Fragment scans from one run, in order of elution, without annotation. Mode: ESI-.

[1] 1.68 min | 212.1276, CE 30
{"msms": [[148.1114, 999], [146.0956, 435], [140.9998, 343], [92.0489, 265], [136.0420, 210], [156.0109, 196], [134.0264, 50]]}

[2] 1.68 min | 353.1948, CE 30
{"msms": [[253.2159, 999], [98.9702, 867], [255.2233, 52], [270.9242, 41], [78.9640, 37], [313.2149, 37], [203.2084, 36], [252.9159, 34]]}

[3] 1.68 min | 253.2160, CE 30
{"msms": [[253.2159, 999], [196.7707, 7]]}

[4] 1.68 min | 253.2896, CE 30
{"msms": [[253.2159, 999], [253.1514, 9], [253.2654, 8], [253.2774, 7], [253.1393, 6]]}

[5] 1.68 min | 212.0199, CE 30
{"msms": [[148.1115, 999], [146.0958, 483], [140.9998, 366], [92.0489, 301], [136.0419, 252], [156.0107, 225], [134.0263, 50]]}

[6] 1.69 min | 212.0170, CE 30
{"msms": [[148.1115, 999], [146.0958, 418], [140.9998, 332], [92.0488, 320], [136.0420, 204], [156.0106, 199], [199.2045, 50], [134.0262, 50]]}

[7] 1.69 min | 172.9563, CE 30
{"msms": [[154.9456, 999], [172.9563, 205]]}

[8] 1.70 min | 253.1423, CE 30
{"msms": [[253.2160, 999], [253.2799, 7], [253.1559, 6], [253.2919, 6]]}

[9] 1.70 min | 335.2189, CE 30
{"msms": [[253.2160, 999], [335.2187, 141]]}

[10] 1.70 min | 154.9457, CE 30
{"msms": [[154.9457, 999]]}

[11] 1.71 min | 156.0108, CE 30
{"msms": [[156.0108, 999], [92.0489, 429], [79.9795, 19], [78.9715, 16]]}

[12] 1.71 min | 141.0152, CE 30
{"msms": [[101.1783, 999], [120.5522, 927], [135.5031, 888]]}

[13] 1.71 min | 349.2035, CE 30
{"msms": [[253.2160, 999]]}

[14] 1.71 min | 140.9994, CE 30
{"msms": [[98.9549, 999], [98.8290, 869], [104.3745, 837]]}

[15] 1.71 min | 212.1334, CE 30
{"msms": [[148.1115, 999], [146.0957, 527], [140.9997, 334], [92.0489, 314], [136.0421, 242], [156.0107, 242], [134.0265, 52]]}

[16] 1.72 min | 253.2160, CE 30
{"msms": [[253.2160, 999]]}

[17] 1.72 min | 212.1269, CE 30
{"msms": [[148.1115, 999], [146.0958, 464], [140.9997, 331], [92.0489, 328], [136.0421, 256], [156.0107, 216], [212.1230, 117], [134.0266, 53]]}

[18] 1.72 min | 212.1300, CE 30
{"msms": [[148.1115, 999], [146.0958, 470], [140.9999, 326], [92.0489, 308], [156.0107, 225], [136.0420, 221]]}

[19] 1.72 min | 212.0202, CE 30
{"msms": [[148.1115, 999], [146.0958, 487], [92.0489, 335], [140.9998, 325], [136.0419, 238], [156.0106, 176], [134.0267, 60]]}

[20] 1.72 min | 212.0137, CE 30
{"msms": [[148.1115, 999], [146.0959, 468], [140.9997, 329], [92.0489, 312], [136.0418, 241], [156.0108, 206], [134.0266, 67], [212.0101, 52]]}

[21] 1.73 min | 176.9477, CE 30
{"msms": [[156.9413, 999], [176.9475, 152], [94.9790, 128], [158.9361, 60], [76.9683, 33]]}

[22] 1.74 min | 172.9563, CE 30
{"msms": [[154.9456, 999], [172.9562, 205]]}

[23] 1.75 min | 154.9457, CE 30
{"msms": [[154.9457, 999]]}

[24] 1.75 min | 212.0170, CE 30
{"msms": [[148.1115, 999], [146.0957, 486], [140.9998, 337], [92.0488, 308], [136.0419, 250], [156.0108, 207], [212.0140, 60]]}

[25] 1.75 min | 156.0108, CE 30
{"msms": [[156.0107, 999], [92.0488, 458], [79.9794, 36], [78.9718, 20]]}

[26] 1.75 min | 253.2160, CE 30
{"msms": [[253.2159, 999], [253.2804, 12]]}

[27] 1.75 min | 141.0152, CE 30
{"msms": [[141.0182, 999], [95.4179, 942], [105.0760, 824], [89.5984, 756], [79.6108, 745]]}

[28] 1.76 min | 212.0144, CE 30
{"msms": [[148.1114, 999], [146.0957, 433], [140.9997, 310], [92.0488, 272], [136.0420, 231], [156.0106, 209], [134.0265, 56]]}

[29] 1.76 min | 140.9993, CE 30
{"msms": [[119.8490, 999], [96.6518, 768]]}

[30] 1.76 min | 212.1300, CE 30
{"msms": [[148.1115, 999], [146.0957, 441], [140.9998, 328], [92.0489, 299], [136.0422, 230], [156.0108, 200], [212.1328, 57], [134.0263, 57]]}

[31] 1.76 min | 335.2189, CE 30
{"msms": [[253.2160, 999], [335.2181, 164], [201.3832, 38]]}

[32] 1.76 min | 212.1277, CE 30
{"msms": [[148.1114, 999], [146.0957, 455], [140.9998, 339], [92.0489, 314], [156.0107, 228], [136.0420, 223], [196.8569, 67]]}

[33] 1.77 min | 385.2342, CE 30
{"msms": [[303.2316, 999], [385.2342, 165], [259.2422, 80]]}

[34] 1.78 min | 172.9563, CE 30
{"msms": [[154.9456, 999], [172.9562, 197]]}

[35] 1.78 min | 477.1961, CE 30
{"msms": [[172.9563, 999], [154.9456, 681], [303.2317, 500], [199.1795, 45], [199.2011, 37]]}

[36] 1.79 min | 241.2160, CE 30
{"msms": [[241.2160, 999], [199.1953, 10]]}

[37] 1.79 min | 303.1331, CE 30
{"msms": [[259.2418, 999], [205.1944, 262], [285.2207, 157], [231.2106, 125], [163.0744, 56], [177.0897, 47], [83.0486, 44]]}

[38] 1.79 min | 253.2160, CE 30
{"msms": [[253.2160, 999]]}

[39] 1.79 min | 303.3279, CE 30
{"msms": [[259.2420, 999], [205.1944, 235], [231.2110, 98], [199.1922, 60], [285.2216, 52]]}

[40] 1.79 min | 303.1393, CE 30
{"msms": [[259.2419, 999], [205.1943, 245], [285.2204, 131], [231.2114, 94]]}

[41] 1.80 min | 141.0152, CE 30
{"msms": [[141.0190, 999], [106.2526, 686], [82.3625, 506]]}

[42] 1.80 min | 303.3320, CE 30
{"msms": [[259.2420, 999], [205.1945, 266], [285.2218, 62], [231.2113, 60]]}

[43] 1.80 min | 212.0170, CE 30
{"msms": [[148.1115, 999], [146.0959, 475], [140.9998, 356], [92.0489, 317], [156.0108, 250], [136.0419, 226], [134.0262, 61]]}

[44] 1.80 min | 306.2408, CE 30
{"msms": [[306.2408, 999], [262.2524, 54], [304.2057, 26], [260.2457, 14], [175.2287, 13], [110.9315, 12], [81.0994, 12], [149.1928, 12], [263.9075, 11]]}

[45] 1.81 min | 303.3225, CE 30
{"msms": [[259.2419, 999], [205.1947, 257], [285.2217, 56]]}

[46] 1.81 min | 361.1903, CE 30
{"msms": [[361.1905, 999], [303.2315, 506], [303.1935, 36], [259.2419, 32], [203.2160, 31], [119.9352, 27]]}

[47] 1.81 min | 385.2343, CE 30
{"msms": [[303.2317, 999], [385.2343, 148], [259.2421, 78]]}

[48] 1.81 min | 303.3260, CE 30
{"msms": [[259.2419, 999], [205.1947, 208], [285.2219, 149]]}

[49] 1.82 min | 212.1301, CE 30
{"msms": [[148.1115, 999], [146.0958, 523], [140.9997, 352], [92.0488, 322], [136.0420, 252], [156.0110, 210], [197.9240, 49]]}

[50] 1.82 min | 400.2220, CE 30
{"msms": [[304.2352, 999], [303.2317, 206], [203.2219, 42], [343.7932, 36], [119.9388, 33]]}

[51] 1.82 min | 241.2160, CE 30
{"msms": [[241.2160, 999], [220.9015, 7]]}

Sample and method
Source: Homo sapiens
MS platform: Thermo Q Exactive Plus Orbitrap
This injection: material: jejunum lumen supernatant; time: time point 3; method: CSH, negative mode; factor: Time point 3
Title: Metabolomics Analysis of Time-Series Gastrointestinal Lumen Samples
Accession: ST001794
